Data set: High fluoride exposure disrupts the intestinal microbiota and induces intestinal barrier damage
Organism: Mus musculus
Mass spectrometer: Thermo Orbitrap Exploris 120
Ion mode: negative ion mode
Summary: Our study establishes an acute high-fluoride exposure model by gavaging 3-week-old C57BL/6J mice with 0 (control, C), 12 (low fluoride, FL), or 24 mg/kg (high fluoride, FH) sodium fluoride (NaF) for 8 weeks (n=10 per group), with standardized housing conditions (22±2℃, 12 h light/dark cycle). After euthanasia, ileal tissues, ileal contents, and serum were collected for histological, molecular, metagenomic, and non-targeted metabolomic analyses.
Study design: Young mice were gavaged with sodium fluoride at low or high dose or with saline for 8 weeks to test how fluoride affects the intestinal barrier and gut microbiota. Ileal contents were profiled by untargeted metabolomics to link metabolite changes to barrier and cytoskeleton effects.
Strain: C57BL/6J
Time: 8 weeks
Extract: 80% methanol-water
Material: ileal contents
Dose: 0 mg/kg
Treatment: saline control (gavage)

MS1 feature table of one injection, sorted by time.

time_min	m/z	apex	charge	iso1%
5.95	98.9390	2.2e6	-	-
5.95	554.3456	2.9e6	1	30
5.95	416.2799	1.4e6	1	29
5.95	383.2907	8.1e5	1	24
5.96	490.1893	1.6e6	1	28
5.96	547.2572	5.6e5	1	39
5.96	466.1894	3.1e6	1	34
5.96	579.3895	9.2e5	1	34
5.96	402.2412	6.6e5	1	23
5.96	419.2910	7.1e5	1	26
5.97	450.2676	2.1e6	1	48
5.97	683.3849	6.7e5	1	32
5.97	399.2533	6.1e5	1	35
5.97	519.3159	4.6e5	-	-
5.97	201.8017	1.8e6	-	-
5.97	748.5677	6.5e5	-	-
5.98	257.2117	6.2e5	1	19
5.99	115.9205	3.4e6	-	-
5.99	369.2749	6.0e5	1	25
5.99	100.9290	4.8e5	-	-
5.99	117.9284	3.5e6	-	-
5.99	404.2798	7.8e5	1	28
6.00	98.9390	3.5e6	-	-
6.00	438.3329	9.6e5	1	26
6.00	194.9055	5.7e5	-	-
6.00	457.2254	3.7e6	1	33
6.00	207.8364	5.6e5	-	-
6.00	397.2043	5.5e5	1	32
6.01	518.1418	2.3e6	1	31
6.01	747.5642	1.3e6	-	-
6.01	557.1507	7.7e5	-	-
6.01	205.8394	5.9e5	-	-
6.01	310.2382	1.5e6	1	18
6.01	528.2049	1.3e6	1	41
6.01	590.2206	9.6e5	1	43
6.01	522.1357	7.4e5	1	26
6.01	496.2670	5.1e5	1	17
6.02	432.2780	3.6e6	1	26
6.02	532.2033	1.2e6	1	34
6.02	507.3166	1.8e6	1	29
6.03	497.2901	6.3e5	1	35
6.03	462.2276	4.6e5	-	-
6.04	436.0656	5.0e5	1	23
6.04	472.0426	4.7e5	1	32
6.04	257.2118	2.4e6	1	14
6.05	369.1730	1.7e6	1	31
6.05	234.8195	1.2e6	-	-
6.05	537.3268	8.9e5	1	26
6.05	193.8152	8.6e5	-	-
6.05	431.3158	1.4e6	1	31
6.05	453.3941	6.3e5	-	-
6.05	100.9291	4.9e5	-	-
6.05	457.3313	4.7e5	1	33
6.06	566.2205	1.3e6	1	44
6.06	502.2724	5.5e5	1	41
6.06	486.2854	5.4e5	1	23
6.06	342.2641	3.4e6	1	21
6.07	504.2050	2.2e6	1	32
6.07	347.1706	1.7e6	1	21
6.07	420.2303	5.4e5	1	29
6.07	542.2208	2.6e6	1	36
6.07	484.1790	1.3e6	1	38
6.07	510.2830	7.0e5	-	-
6.07	323.1709	6.3e5	1	26
6.07	98.9390	3.2e6	-	-
6.07	409.3063	1.9e6	1	24
6.07	250.1444	1.1e6	1	16
6.07	478.2724	1.1e6	1	34
6.07	560.2315	7.3e5	1	36
6.07	923.6122	4.7e5	1	59
6.07	588.2256	4.6e5	1	43
6.08	509.2320	5.1e5	1	50
6.08	580.2337	2.0e6	1	39
6.08	548.2963	5.3e5	1	34
6.09	403.2847	8.9e5	-	-
6.10	507.3164	8.8e5	1	32
6.10	545.3324	8.2e5	1	30
6.10	200.8585	1.6e6	-	-
6.10	100.9361	8.7e5	-	-
6.11	91.0035	1.6e6	-	-
6.11	319.2272	4.9e5	1	25
6.11	492.3107	4.7e5	1	27
6.12	395.2907	1.5e6	1	25
6.12	392.2794	1.4e6	1	25
6.12	299.2586	3.3e6	1	20
6.12	460.1788	2.2e6	1	36
6.13	396.2302	1.2e6	1	25
6.13	421.2951	5.1e5	1	30
6.14	485.2820	1.6e6	-	-
6.14	640.2911	1.2e6	1	38
6.14	558.3327	5.0e5	1	31
6.14	324.2538	5.0e5	-	-
6.14	668.2861	6.8e5	1	47
6.14	499.3065	5.4e5	-	-
6.14	436.1788	3.2e6	1	28
6.15	153.8683	2.5e6	-	-
6.15	372.2302	1.7e6	1	21
6.15	432.2570	9.3e5	1	28
6.15	497.0952	6.1e5	1	25
6.15	404.2410	5.2e5	1	25
6.16	312.8355	8.0e5	1	27
6.16	431.3157	6.1e5	1	31
6.16	477.3217	5.3e5	1	43
6.16	100.9290	4.5e5	-	-
6.16	455.3157	5.2e5	1	40
6.17	115.9205	3.5e6	-	-
6.17	117.9284	3.0e6	-	-
6.17	408.2569	5.8e5	1	28
6.17	98.9390	3.1e6	-	-
6.18	398.2692	1.4e6	1	25
6.18	386.2693	4.5e5	1	28
6.18	155.8653	1.5e6	-	-
6.18	439.2512	1.0e6	-	-
6.19	479.3371	3.2e6	1	26
6.19	433.3312	8.0e5	1	24
6.19	914.6469	4.8e5	1	68
6.19	680.1588	4.7e5	-	-
6.20	98.9390	2.9e6	-	-
6.20	961.6247	3.6e6	1	58
6.20	115.9205	3.5e6	-	-
6.20	548.2961	1.8e6	-	-
6.20	626.2390	1.5e6	1	36
6.21	451.3267	2.8e6	1	28
6.21	468.3113	1.5e6	1	37
6.21	400.2846	1.1e6	1	24
6.21	441.2980	9.7e5	-	-
6.21	886.6362	4.8e5	1	58
6.22	578.2395	5.0e5	-	-
6.22	257.2117	5.0e5	1	20
6.22	549.2999	5.3e5	1	23
6.23	117.9284	2.8e6	-	-
6.23	506.2206	4.5e5	1	34
6.23	406.2954	1.4e6	1	25
6.23	295.2272	6.2e5	1	21
6.24	98.9390	3.4e6	-	-
6.24	474.1943	6.5e5	1	40
6.24	100.9294	4.7e5	-	-
6.24	374.2691	2.6e6	1	25
6.26	511.3038	6.8e5	1	29
6.26	593.2627	6.2e5	1	36
6.27	450.1944	1.3e6	1	31
6.27	418.2955	1.2e6	1	33
6.27	386.2457	5.1e5	1	25
6.28	652.3766	4.7e5	1	26
6.29	558.3324	2.1e6	1	30
6.29	468.2050	6.5e5	1	33
6.29	668.2861	2.9e6	1	43
6.29	368.2797	2.8e6	1	24
6.30	371.1522	1.6e6	1	26
6.30	651.3727	9.6e5	-	-
6.30	794.5895	7.3e5	1	56
6.30	354.1494	5.7e5	1	32
6.30	362.2690	2.3e6	1	27
6.30	636.3482	1.1e6	-	-
6.30	356.2797	9.1e5	1	23
6.30	462.1941	5.1e5	1	38
6.31	448.2848	3.1e6	1	37
6.31	548.2098	8.9e5	1	36
6.32	100.9292	5.2e5	-	-
6.32	530.2569	4.9e5	-	-
6.32	98.9390	3.3e6	-	-
6.32	384.2567	9.3e5	1	22
6.32	321.2194	6.6e5	1	14
6.32	523.3461	6.3e5	1	40
6.33	430.3317	1.6e6	1	31
6.33	467.3141	2.2e6	1	27
6.33	549.2728	1.1e6	1	42
6.34	721.3250	5.8e5	1	61
6.34	558.1978	1.6e6	1	43
6.34	424.2846	1.3e6	1	27
6.35	117.9284	2.8e6	-	-
6.35	414.3004	2.2e6	1	32
6.35	615.3229	9.8e5	1	45
6.35	494.2492	5.4e5	1	27
6.35	605.2943	1.6e6	1	45
6.35	514.2259	5.0e5	1	43
6.36	715.2482	1.1e6	1	57
6.36	420.1156	1.0e6	1	33
6.36	551.3067	6.6e5	-	-
6.36	711.4157	6.0e5	1	40
6.36	511.3036	1.5e6	1	26
6.36	443.3004	1.3e6	-	-
6.37	117.9284	2.9e6	-	-
6.37	593.2625	1.5e6	1	41
6.37	301.2166	5.1e5	1	24
6.37	449.1469	4.7e5	1	21
6.37	100.9288	7.1e5	-	-
6.38	444.3110	3.7e6	1	28
6.38	356.1857	1.7e6	1	31
6.38	390.3004	5.6e5	1	27
6.38	544.2361	5.1e5	1	41
6.39	312.2537	1.8e6	1	17
6.40	424.2848	9.6e5	1	31
6.41	594.3767	7.3e5	-	-
6.41	464.3133	4.7e5	-	-
6.41	526.2261	1.1e6	1	39
6.41	352.2848	6.2e5	1	26
6.41	462.2770	5.0e5	-	-
6.42	534.1978	2.8e6	1	37
6.42	570.1746	8.4e5	1	37
6.42	100.9290	5.8e5	-	-
6.42	470.2487	6.8e5	1	38
6.43	382.2953	2.7e6	1	20
6.43	611.4075	1.2e6	-	-
6.43	482.2206	7.5e5	1	35
6.43	117.9284	2.9e6	-	-
6.43	377.1416	2.0e6	1	27
6.43	297.2429	8.0e5	1	22
6.43	376.2849	5.4e5	1	32
6.44	523.3476	1.2e6	1	26
6.44	451.2715	5.2e5	1	42
6.44	612.4110	4.5e5	-	-
6.45	473.2660	4.9e5	1	29
6.46	305.1968	5.7e5	-	-
6.46	351.2019	3.7e6	1	21
6.46	363.2019	3.3e6	1	23
6.46	446.2492	1.2e6	1	30
6.46	546.1743	8.9e5	1	37
6.46	478.2602	4.8e5	1	40
6.47	619.2782	1.8e6	1	43
6.47	537.3191	1.4e6	1	32
6.47	100.9292	5.8e5	-	-
6.47	396.3473	6.6e5	1	25
6.48	339.2143	8.9e5	1	20
6.49	371.1521	3.1e6	1	23
6.49	608.3738	9.3e5	1	47
6.49	543.4622	7.3e5	1	29
6.49	307.2040	6.2e5	1	14
6.49	623.4152	6.5e5	1	52
6.49	847.6656	6.0e5	1	63
6.50	438.2772	9.5e5	1	27
6.50	502.2256	1.9e6	1	42
6.50	438.1943	9.0e5	1	38
6.51	456.3474	8.0e5	1	31
6.51	510.2769	1.0e6	1	39
6.51	473.3262	1.0e6	1	18
6.52	385.1677	8.1e5	1	29
6.52	564.3429	5.8e5	1	40
6.53	400.2848	2.1e6	1	28
6.54	661.4673	1.0e6	1	44
6.54	500.2100	8.8e5	1	44
6.54	326.2692	5.7e5	1	32
6.54	863.6636	5.5e5	-	-
6.54	698.5933	5.3e5	-	-
6.54	395.2194	4.6e5	-	-
6.54	434.2725	4.5e5	1	37
6.55	116.9209	2.4e6	-	-
6.55	132.9000	1.9e6	-	-
6.55	738.3942	8.4e5	1	72
6.55	165.0190	5.6e5	-	-
6.55	757.6080	5.1e5	1	41
6.55	514.1653	4.8e5	-	-
6.55	465.2676	4.7e5	1	48
6.55	476.2927	2.4e6	1	40
6.55	414.2770	2.1e6	1	29
6.55	327.1263	1.3e6	1	26
6.55	102.9376	7.9e5	-	-
6.55	819.6243	7.2e5	1	53
6.55	655.4727	7.1e5	1	50
6.55	363.2083	7.1e5	1	24
6.55	492.0675	6.0e5	1	28
6.55	467.2823	5.7e5	1	37
6.55	230.0525	5.0e5	-	-
6.55	466.3290	4.9e5	1	32
6.55	757.3972	4.7e5	1	51
6.56	488.0736	1.6e6	1	35
6.56	137.8916	1.2e6	-	-
6.56	100.9289	9.8e5	-	-
6.56	475.1627	5.0e5	-	-
6.56	446.1313	1.8e6	1	35
6.56	862.6601	9.1e5	-	-
6.56	100.9294	8.3e5	-	-
6.56	494.3219	7.1e5	1	33
6.57	366.3006	1.0e6	1	23
6.57	603.3530	4.9e5	1	51
6.58	321.2193	9.1e5	-	-
6.58	100.9290	5.8e5	-	-
6.59	155.8653	8.1e5	-	-
6.59	463.3092	5.3e5	-	-
6.59	153.8682	1.2e6	-	-
6.60	197.8076	3.8e6	-	-
6.60	195.8105	3.0e6	-	-
6.60	199.8046	2.0e6	-	-
6.60	613.1393	5.7e5	1	26
6.61	486.2767	1.4e6	1	30
6.61	388.2848	8.6e5	1	29
6.61	611.1419	4.5e5	1	34
6.61	518.2878	6.5e5	1	40
6.61	436.2882	1.3e6	1	33
6.62	447.3470	6.3e5	1	33
6.63	423.3259	3.1e6	1	35
6.63	579.3892	1.1e6	1	34
6.63	234.8194	8.2e5	-	-
6.64	339.2320	2.5e6	1	26
6.65	476.3160	7.0e5	1	21
6.65	552.2175	5.2e5	1	38
6.66	352.2847	1.1e6	1	23
6.66	589.1390	5.7e5	-	-
6.66	545.1997	5.4e5	1	38
6.66	587.1419	5.3e5	-	-
6.67	479.3122	9.1e5	-	-
6.67	489.2961	8.8e5	1	36
6.67	102.9376	8.2e5	-	-
6.67	462.2771	3.4e6	1	32
6.67	452.2927	3.3e6	1	18
6.67	494.2879	1.2e6	1	28
6.68	853.6078	1.6e6	1	55
6.68	843.6243	1.5e6	1	53
6.68	100.9388	9.1e5	-	-
6.68	524.2309	9.0e5	1	41
6.68	534.2522	7.7e5	1	54
6.68	452.2101	5.2e5	-	-
6.68	353.1416	3.0e6	1	24
6.68	690.3934	1.4e6	1	66
6.68	114.9338	3.2e6	-	-
6.68	422.1312	2.5e6	1	29
6.68	100.9288	1.4e6	-	-
6.68	427.2150	1.2e6	1	28
6.68	726.6236	1.1e6	1	37
6.68	165.0189	1.1e6	-	-
6.68	102.9376	1.0e6	-	-
6.68	474.3612	7.5e5	1	27
6.68	409.2233	6.6e5	-	-
6.68	557.2967	6.3e5	1	29
6.68	490.1660	5.9e5	1	48
6.68	84.9385	5.9e5	-	-
6.68	709.3974	5.8e5	1	44
6.68	398.3712	5.7e5	-	-
6.68	100.9258	5.7e5	-	-
6.68	100.9068	5.5e5	-	-
6.68	544.4488	5.4e5	1	41
6.68	187.0469	5.0e5	-	-
6.69	602.4452	1.0e6	1	49
6.69	497.2931	9.1e5	-	-
6.69	399.3471	9.1e5	-	-
6.69	588.4657	8.9e5	1	49
6.69	427.3783	7.9e5	1	23
6.69	388.2849	7.2e5	1	29
6.69	750.5288	6.6e5	1	49
6.69	451.1625	6.4e5	-	-
6.69	468.0676	6.0e5	-	-
6.69	630.5087	5.9e5	1	38
6.69	194.9054	5.3e5	-	-
6.69	574.4505	4.5e5	-	-
6.69	464.0736	1.7e6	1	23
6.69	616.2053	1.3e6	1	40
6.69	100.9290	1.1e6	-	-
6.69	442.3317	6.2e5	1	33
6.69	230.0527	5.3e5	-	-
6.69	620.4807	4.8e5	1	33
6.70	832.4869	5.4e5	-	-
6.70	716.5943	4.9e5	-	-
6.70	633.4357	4.8e5	1	42
6.71	428.2925	2.9e6	1	24
6.71	429.1942	7.6e5	1	38
6.71	116.9319	7.1e5	-	-
6.71	510.2521	5.8e5	-	-
6.71	455.3114	7.6e5	1	31
6.72	404.3160	1.4e6	1	34
6.74	234.8194	7.4e5	-	-
6.74	433.2619	4.7e5	-	-
6.75	878.4920	5.1e5	1	61
6.75	386.2724	1.2e6	1	27
6.76	486.1980	5.0e5	-	-
6.76	850.4976	1.3e6	1	56
6.76	494.3402	1.2e6	-	-
6.77	554.3364	1.2e6	1	42
6.77	591.2655	6.8e5	1	57
6.77	201.8586	5.3e5	-	-
6.78	116.9212	3.1e6	-	-
6.78	429.1731	2.6e6	1	36
6.78	768.5383	1.8e6	1	46
6.78	100.9287	1.4e6	-	-
6.78	444.1048	1.1e6	1	19
6.78	402.1625	1.9e6	-	-
6.78	650.4573	7.5e5	-	-
6.78	100.9258	7.5e5	-	-
6.78	582.3767	5.5e5	-	-
6.78	144.9329	5.5e5	-	-
6.79	341.1416	2.4e6	1	27
6.79	590.4918	1.6e6	-	-
6.79	672.4502	1.4e6	1	46
6.79	544.4492	8.8e5	1	33
6.79	626.4082	6.5e5	1	35
6.79	531.3145	5.9e5	-	-
6.79	619.2040	5.2e5	-	-
6.79	717.5979	4.6e5	1	73
6.79	592.4893	4.5e5	-	-
6.79	529.3142	3.7e6	-	-
6.79	144.9301	9.7e5	-	-
6.79	609.2762	8.4e5	-	-
6.80	427.1579	9.8e5	-	-
6.80	399.1336	6.4e5	-	-
6.80	100.9264	5.6e5	-	-
6.80	863.6643	5.6e5	-	-
6.80	567.2617	5.5e5	-	-
6.80	378.3004	5.3e5	-	-
6.80	453.2299	5.2e5	-	-
6.80	616.4929	4.8e5	-	-
6.80	671.5254	4.7e5	-	-
